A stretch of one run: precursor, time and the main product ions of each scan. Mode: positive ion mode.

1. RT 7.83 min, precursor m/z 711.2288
30-100% at m/z 585.2363 / 586.2325 / 442.1678 / 587.2337.
5-30% at m/z 287.0577 / 456.1839 / 588.2440 / 711.2263 / 709.3454 / 429.1920 / 558.1931 / 400.1516 / 443.1711 / 539.1952.

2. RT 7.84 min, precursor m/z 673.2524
30-100% at m/z 349.1444.
5-30% at m/z 350.1455 / 670.3110 / 480.1991 / 411.1035 / 671.3215 / 243.1698 / 345.2439 / 347.2125 / 586.2451 / 319.2275 / 442.1046 / 595.2289 / 229.0896.

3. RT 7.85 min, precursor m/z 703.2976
30-100% at m/z 703.3030.
5-30% at m/z 685.2946 / 555.2656 / 686.2877 / 584.2692 / 701.4684 / 701.4354 / 409.2004 / 423.2250 / 556.2731 / 493.1976 / 498.2579 / 424.2156 / 381.1999.

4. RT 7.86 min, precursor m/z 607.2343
30-100% at m/z 349.1440.
5-30% at m/z 350.1452 / 547.2357 / 351.1533 / 541.3292 / 301.0708 / 592.2610 / 519.2125 / 429.1782 / 219.0171 / 548.2374 / 476.2220 / 551.2586 / 345.2206.

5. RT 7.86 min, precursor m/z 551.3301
30-100% at m/z 268.1719 / 403.1350 / 165.0578 / 212.1077.
5-30% at m/z 198.1313 / 250.1627 / 321.1447 / 213.1456 / 269.1706 / 297.0803 / 367.1882 / 182.0959 / 295.0400 / 549.3575.

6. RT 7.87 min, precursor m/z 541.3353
30-100% at m/z 541.3362.
5-30% at m/z 281.0782 / 299.0902.
0-5% at m/z 282.0799 / 229.0853 / 422.2303 / 259.1010 / 259.0739 / 90.9760 / 229.1577 / 507.5117 / 133.1031 / 156.0364 / 527.3826.

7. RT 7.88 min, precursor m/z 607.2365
30-100% at m/z 349.1448.
5-30% at m/z 350.1492 / 259.0974 / 605.4232 / 281.0784 / 181.0991 / 305.1355 / 165.0671 / 346.2455 / 547.2258 / 135.1207 / 541.3342 / 551.1918 / 459.1773.

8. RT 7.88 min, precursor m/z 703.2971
30-100% at m/z 703.2974.
5-30% at m/z 685.2881 / 701.4601 / 555.2601 / 584.2624 / 686.2885 / 409.2032 / 497.2563 / 424.2239 / 556.2609 / 527.2299 / 625.2650 / 498.2612.
0-5% at m/z 687.2968.

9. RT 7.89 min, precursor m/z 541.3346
30-100% at m/z 541.3336 / 281.0800.
5-30% at m/z 299.0869.
0-5% at m/z 300.0973 / 282.0771 / 259.0915 / 283.1219 / 426.1311 / 539.4052 / 301.1060 / 389.1193 / 232.0356 / 315.0661 / 507.7816.

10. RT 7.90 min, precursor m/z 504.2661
30-100% at m/z 486.7613 / 333.1763 / 486.2631 / 281.0761 / 501.3455 / 495.7570 / 495.2584 / 315.1641 / 334.1853 / 502.3537.
5-30% at m/z 121.0642 / 485.3470 / 259.1004 / 189.1338.

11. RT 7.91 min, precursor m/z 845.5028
30-100% at m/z 845.5042.
5-30% at m/z 535.2891 / 843.4955 / 551.2753 / 668.4904 / 233.0587 / 259.0963 / 808.0036 / 357.6664 / 705.3913 / 162.0208 / 391.2733.
0-5% at m/z 213.1705 / 331.1826.

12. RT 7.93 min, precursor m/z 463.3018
30-100% at m/z 463.3021.
5-30% at m/z 335.2587 / 299.2561 / 188.0710 / 413.1840 / 121.0632 / 253.2092 / 171.0647 / 461.3007 / 214.2565.
0-5% at m/z 209.1123 / 353.1049 / 267.1844 / 457.1854.

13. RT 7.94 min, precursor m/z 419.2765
30-100% at m/z 419.2789.
5-30% at m/z 293.1350 / 389.0716.
0-5% at m/z 417.2581 / 171.0655 / 269.0819 / 335.6680 / 378.1501 / 291.1390 / 233.0372 / 261.7968 / 363.0166 / 399.3303 / 210.9611.

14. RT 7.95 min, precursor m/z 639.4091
30-100% at m/z 639.4083.
5-30% at m/z 599.2504 / 581.2435.
0-5% at m/z 553.3005 / 229.0812 / 567.2615 / 173.0978 / 474.1955 / 411.0970 / 495.2450 / 271.1539 / 515.2704 / 637.2675 / 186.0855.

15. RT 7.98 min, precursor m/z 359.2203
30-100% at m/z 359.2220.
5-30% at m/z 357.2049 / 344.0886 / 302.1550 / 287.0890 / 229.0530 / 310.1007 / 172.9935.
0-5% at m/z 85.0311 / 253.2344 / 84.0554 / 257.0687 / 178.9305 / 242.2006.

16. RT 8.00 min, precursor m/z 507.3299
30-100% at m/z 507.3308.
5-30% at m/z 281.0774 / 421.2191 / 251.0662.
0-5% at m/z 171.0627 / 155.0680 / 299.0993 / 200.1023 / 199.0931 / 422.2309 / 243.1211 / 317.1747 / 282.0784 / 505.3909.

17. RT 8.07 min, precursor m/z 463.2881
30-100% at m/z 337.2741.
5-30% at m/z 338.2778 / 183.0419.
0-5% at m/z 201.0516 / 127.0148.

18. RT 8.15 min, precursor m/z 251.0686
30-100% at m/z 251.0660.
5-30% at m/z 200.9847 / 95.0840 / 182.9710 / 192.9697 / 123.1201 / 164.9638 / 136.0435 / 136.9345 / 155.0037 / 218.9934 / 195.0681 / 207.0356 / 91.0563.

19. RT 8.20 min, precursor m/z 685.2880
30-100% at m/z 685.2858 / 591.2650 / 623.2858.
5-30% at m/z 592.2623 / 683.4301 / 433.1963 / 446.2114 / 516.2134 / 531.2397 / 549.2375 / 624.2904 / 611.2401 / 667.2719 / 639.2379.

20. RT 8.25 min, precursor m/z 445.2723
30-100% at m/z 183.0417 / 155.0106.
5-30% at m/z 443.3344 / 443.2904 / 98.9849 / 263.2333 / 327.1660 / 399.2771 / 98.9066 / 166.0943 / 318.1802 / 445.2774 / 117.0592 / 241.0896.

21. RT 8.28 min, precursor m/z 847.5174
30-100% at m/z 847.5182.
5-30% at m/z 519.2936 / 569.2899 / 844.4935 / 843.4838.
0-5% at m/z 845.4995 / 520.2943 / 243.0850 / 351.2140 / 570.2943 / 367.1766 / 335.2644 / 121.1020 / 807.9963.

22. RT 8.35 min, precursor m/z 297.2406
30-100% at m/z 297.2420 / 175.0390.
5-30% at m/z 231.0951 / 273.0645 / 274.0902 / 286.0247 / 171.0999 / 217.1342 / 147.0444 / 171.0432 / 187.0480 / 295.2798.
0-5% at m/z 213.0596 / 228.0824.

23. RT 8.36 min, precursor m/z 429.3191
30-100% at m/z 429.3190.
0-5% at m/z 367.1800 / 335.2517 / 349.1504 / 385.1902 / 427.2447 / 368.1738 / 91.0408 / 335.1904 / 123.0448 / 265.0919 / 271.1550 / 427.2897 / 136.0462.

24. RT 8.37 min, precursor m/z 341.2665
30-100% at m/z 341.2665.
5-30% at m/z 293.2063 / 99.0814 / 326.0964 / 180.0728 / 233.0945 / 285.0845 / 105.0673 / 287.0226 / 192.8899 / 321.1786 / 339.1115 / 118.0527 / 123.0425.

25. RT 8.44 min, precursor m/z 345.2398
30-100% at m/z 345.2421.
5-30% at m/z 343.2271 / 125.0571 / 81.0692 / 243.1731 / 305.1101 / 205.0484 / 229.0939 / 164.9611 / 181.0810 / 81.0276 / 176.0699 / 315.0474 / 343.1262.

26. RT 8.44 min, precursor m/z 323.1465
30-100% at m/z 323.1470 / 281.0796.
5-30% at m/z 239.0722 / 297.1151 / 321.2402 / 255.0637 / 285.1113 / 259.0929 / 203.0279 / 211.0754 / 300.0854 / 200.1176 / 213.0535 / 282.0813.

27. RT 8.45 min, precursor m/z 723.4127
30-100% at m/z 723.4104 / 222.2224.
5-30% at m/z 120.0791 / 335.2536 / 570.2747 / 465.3344 / 721.5441 / 131.1167 / 345.2375 / 720.3375 / 283.1183 / 265.0888 / 182.0788 / 146.0541.

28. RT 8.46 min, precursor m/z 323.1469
30-100% at m/z 281.0745 / 323.1462.
5-30% at m/z 239.0682 / 211.0782 / 282.0796 / 290.0828 / 271.0952 / 321.2466 / 299.0910 / 297.1143 / 255.0642 / 183.0813 / 285.1226 / 241.0498.

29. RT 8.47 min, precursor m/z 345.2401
30-100% at m/z 345.2417.
5-30% at m/z 243.1728 / 125.0567.
0-5% at m/z 203.1815 / 259.0949 / 81.0316 / 275.0991 / 143.0690 / 314.1216 / 292.9065 / 343.2199 / 161.1385 / 151.1511 / 164.9603.

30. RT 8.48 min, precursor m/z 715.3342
30-100% at m/z 683.3107 / 715.3329 / 684.3177 / 637.3037.
5-30% at m/z 237.1419 / 667.2894 / 655.3015 / 638.3042 / 713.4200 / 665.3021 / 265.1437 / 537.2449 / 281.1280 / 210.1177.

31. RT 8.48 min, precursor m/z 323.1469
30-100% at m/z 323.1461 / 281.0777.
5-30% at m/z 239.0741 / 271.0946 / 241.0491 / 282.0825 / 297.1097 / 165.0704 / 187.0384 / 203.0314 / 213.0500 / 98.9837 / 197.0961 / 273.1073.

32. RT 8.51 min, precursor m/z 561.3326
30-100% at m/z 561.3355.
5-30% at m/z 487.2802.
0-5% at m/z 543.3806 / 229.0897 / 317.1837 / 331.1186 / 431.2823 / 550.4949 / 247.0702 / 463.2247 / 559.3464 / 124.1109 / 477.1709 / 558.0183.

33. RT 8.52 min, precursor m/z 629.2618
30-100% at m/z 629.2608 / 626.2845.
5-30% at m/z 581.2314 / 403.1842 / 525.2411 / 627.2524 / 609.4474 / 335.1177 / 298.1775 / 369.2418 / 515.2974 / 538.2238 / 526.2319 / 516.2876.

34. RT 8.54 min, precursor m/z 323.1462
30-100% at m/z 323.1464 / 281.0791.
5-30% at m/z 271.0951 / 213.0531 / 239.0724 / 255.0670 / 211.0746 / 282.0880 / 299.0843 / 227.0739 / 253.0826 / 297.1126 / 292.8409 / 149.0126.

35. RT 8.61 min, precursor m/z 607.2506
30-100% at m/z 607.2540 / 349.1432.
5-30% at m/z 547.2294 / 350.1452 / 345.2414 / 346.2432 / 446.2135 / 474.2082 / 377.2618 / 432.1922 / 519.2308 / 378.2675 / 191.0413 / 605.4362.

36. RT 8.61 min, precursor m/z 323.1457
30-100% at m/z 323.1461 / 281.0775.
5-30% at m/z 297.1101 / 299.0898 / 271.0980 / 241.0474 / 285.1147 / 213.0531 / 321.2292 / 253.0825 / 239.0672 / 227.0764 / 253.0491 / 179.0841.

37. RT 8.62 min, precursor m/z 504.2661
30-100% at m/z 504.2694 / 367.1783 / 365.1545 / 331.1585 / 356.1523.
5-30% at m/z 502.3705 / 265.0754 / 349.1671 / 281.0746 / 495.2559 / 455.2322 / 350.1695 / 495.7562 / 502.2743.

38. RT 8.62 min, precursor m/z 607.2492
30-100% at m/z 607.2540 / 349.1442.
5-30% at m/z 377.2683 / 547.2290 / 350.1440 / 446.2112 / 579.2564 / 378.2695 / 519.2382 / 337.2046 / 461.1990 / 448.2188 / 491.2015 / 563.2227.

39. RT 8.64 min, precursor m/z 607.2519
30-100% at m/z 607.2556 / 377.2642 / 349.1433.
5-30% at m/z 547.2317 / 519.2345 / 350.1444 / 491.2075 / 378.2656 / 447.2232 / 579.2534 / 431.2264 / 419.2257 / 503.2463 / 448.2179.

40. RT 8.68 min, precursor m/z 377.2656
30-100% at m/z 377.2679.
5-30% at m/z 313.1431 / 375.1089 / 257.0762 / 195.1242 / 259.0550 / 331.2609 / 293.0929 / 343.2208 / 203.0325 / 343.0686 / 311.0645 / 331.1125 / 287.0788.

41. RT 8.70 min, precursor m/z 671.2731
30-100% at m/z 597.2369 / 671.2709 / 598.2377.
5-30% at m/z 569.2405 / 441.1891 / 599.2349 / 467.1713 / 468.1756 / 481.1544 / 453.1555 / 623.2527 / 469.1820 / 439.1406 / 482.1548.

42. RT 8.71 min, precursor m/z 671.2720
30-100% at m/z 597.2354 / 671.2700 / 598.2399 / 599.2374.
5-30% at m/z 569.2406 / 467.1706 / 469.1839 / 481.1512 / 441.1951 / 468.1807 / 442.1915 / 570.2429 / 482.1539 / 453.1552.

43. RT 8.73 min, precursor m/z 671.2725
30-100% at m/z 597.2335 / 671.2764 / 598.2383.
5-30% at m/z 669.2963 / 599.2284 / 467.1695 / 569.2298 / 441.1964 / 454.1633 / 263.0548 / 496.1697 / 411.1411 / 468.1753 / 349.1441.

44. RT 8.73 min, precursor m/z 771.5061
30-100% at m/z 609.4563 / 771.5090 / 610.4552.
5-30% at m/z 611.4586 / 169.1001 / 591.4416 / 201.1629 / 91.0378 / 147.1197 / 195.1132 / 518.4136 / 278.0620 / 365.2699 / 357.1771.

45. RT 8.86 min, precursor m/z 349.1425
30-100% at m/z 349.1408.
5-30% at m/z 347.2326.
0-5% at m/z 161.1360 / 121.0930 / 347.2610 / 109.0955 / 135.1166 / 86.0951 / 133.1019 / 319.2101 / 289.2122 / 265.1085 / 261.2212 / 273.1437.

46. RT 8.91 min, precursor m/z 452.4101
30-100% at m/z 452.4131 / 298.2748 / 280.2605.
5-30% at m/z 97.1013 / 450.2956 / 429.1297 / 293.1621 / 299.2746 / 96.0781 / 123.0789 / 207.1803 / 228.0467 / 327.2600 / 206.1515.

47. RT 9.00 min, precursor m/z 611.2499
30-100% at m/z 611.2502 / 569.2402 / 608.2559.
5-30% at m/z 609.2698 / 510.2255 / 570.2396 / 349.1428 / 350.1449 / 494.2296 / 495.2383.
0-5% at m/z 479.2017 / 451.2194 / 567.2688 / 437.1920.

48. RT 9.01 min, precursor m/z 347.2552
30-100% at m/z 347.2576.
5-30% at m/z 123.0808 / 164.9612 / 175.1463 / 243.1713 / 269.0467 / 327.1807 / 233.0702 / 345.2484 / 312.0666 / 329.1608 / 314.1322 / 125.0537 / 258.0905.

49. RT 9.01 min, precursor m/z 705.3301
30-100% at m/z 608.2623 / 609.2627.
5-30% at m/z 535.2278 / 475.2068 / 607.2530 / 433.2078 / 447.2177 / 476.2203 / 536.2350 / 610.2750 / 702.4712 / 703.4859 / 282.0747 / 503.2379.

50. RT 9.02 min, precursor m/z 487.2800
30-100% at m/z 485.1155 / 487.2834.
5-30% at m/z 148.9981 / 339.2879 / 259.1021 / 107.0863 / 260.0986 / 263.0443 / 340.2960 / 480.7594 / 284.0978 / 135.1171 / 365.1339 / 471.2586.

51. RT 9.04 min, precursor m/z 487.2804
30-100% at m/z 487.2827 / 148.9957 / 485.1140.
5-30% at m/z 485.3718 / 229.0835 / 259.0971 / 109.0988 / 339.2898 / 485.3104 / 269.1464 / 155.0467 / 340.2976 / 476.0935 / 485.2109.

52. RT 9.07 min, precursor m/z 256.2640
30-100% at m/z 256.2634 / 229.0491 / 205.0482 / 217.0497.
5-30% at m/z 189.0549 / 201.0576 / 213.0548 / 227.0661 / 244.0745 / 215.0336 / 202.0262 / 226.0627 / 243.0658 / 202.0853.

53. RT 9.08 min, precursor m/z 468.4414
30-100% at m/z 468.4436.
5-30% at m/z 368.3507 / 311.2928 / 340.2918 / 252.1761 / 339.2850 / 312.2926 / 85.0641 / 229.0825.
0-5% at m/z 369.3459 / 183.0401 / 155.0102 / 412.2275 / 168.0824.

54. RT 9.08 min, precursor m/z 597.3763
30-100% at m/z 597.3798.
5-30% at m/z 287.0523 / 107.0832 / 426.1540 / 145.1043 / 221.1540 / 383.1254 / 395.1527 / 369.1843 / 529.3369 / 595.3414 / 433.2543 / 589.2424 / 594.4136.

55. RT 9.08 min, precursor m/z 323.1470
30-100% at m/z 323.1494 / 281.0789.
5-30% at m/z 255.0657 / 271.1004 / 297.1099 / 239.0674 / 253.0571 / 239.1022 / 161.0366 / 299.0964 / 134.1034 / 237.0992 / 201.0522 / 241.0491.

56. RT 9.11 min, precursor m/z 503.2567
30-100% at m/z 503.2502 / 501.2932 / 501.3646 / 500.3434.
5-30% at m/z 364.1483 / 277.2104 / 501.2458 / 500.2592 / 464.2871 / 259.0787 / 242.0929 / 199.0681 / 365.1678 / 93.0713.

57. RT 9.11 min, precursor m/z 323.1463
30-100% at m/z 323.1474 / 281.0777 / 241.0507 / 271.0976.
5-30% at m/z 239.0701 / 285.1133 / 213.0576 / 321.1434 / 227.0721 / 297.1126 / 299.0900 / 203.0340 / 211.0765 / 282.0854.

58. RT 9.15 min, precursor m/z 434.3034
30-100% at m/z 434.3073.
5-30% at m/z 251.0875 / 409.2248 / 151.1109 / 432.2457 / 247.1043 / 105.0702 / 431.7413 / 263.0768 / 195.1196 / 409.1525 / 109.1048 / 207.0873 / 383.9449.

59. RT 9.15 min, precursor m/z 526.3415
30-100% at m/z 526.3352.
5-30% at m/z 329.2130 / 265.0931 / 507.3961 / 267.0965 / 270.1878 / 89.0595 / 299.0822 / 275.0217 / 205.1695 / 287.0677 / 369.1801 / 125.1000 / 306.0723.

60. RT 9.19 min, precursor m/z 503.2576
30-100% at m/z 501.3678 / 503.2579 / 365.1789.
5-30% at m/z 364.1474 / 373.1470 / 261.2295 / 136.9330 / 347.1547 / 109.0297 / 501.2693 / 501.3013 / 254.1450 / 329.1494 / 475.2055.

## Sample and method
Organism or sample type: Citrus sinensis
Instrument: maXis 4G
Preparation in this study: Leaves extracted with ethanol; LC-MS on a maXis 4G QTOF mass spectrometer.
Method: maXis 4G LC-MS
Extract: ethanol
Material: leaf
Project: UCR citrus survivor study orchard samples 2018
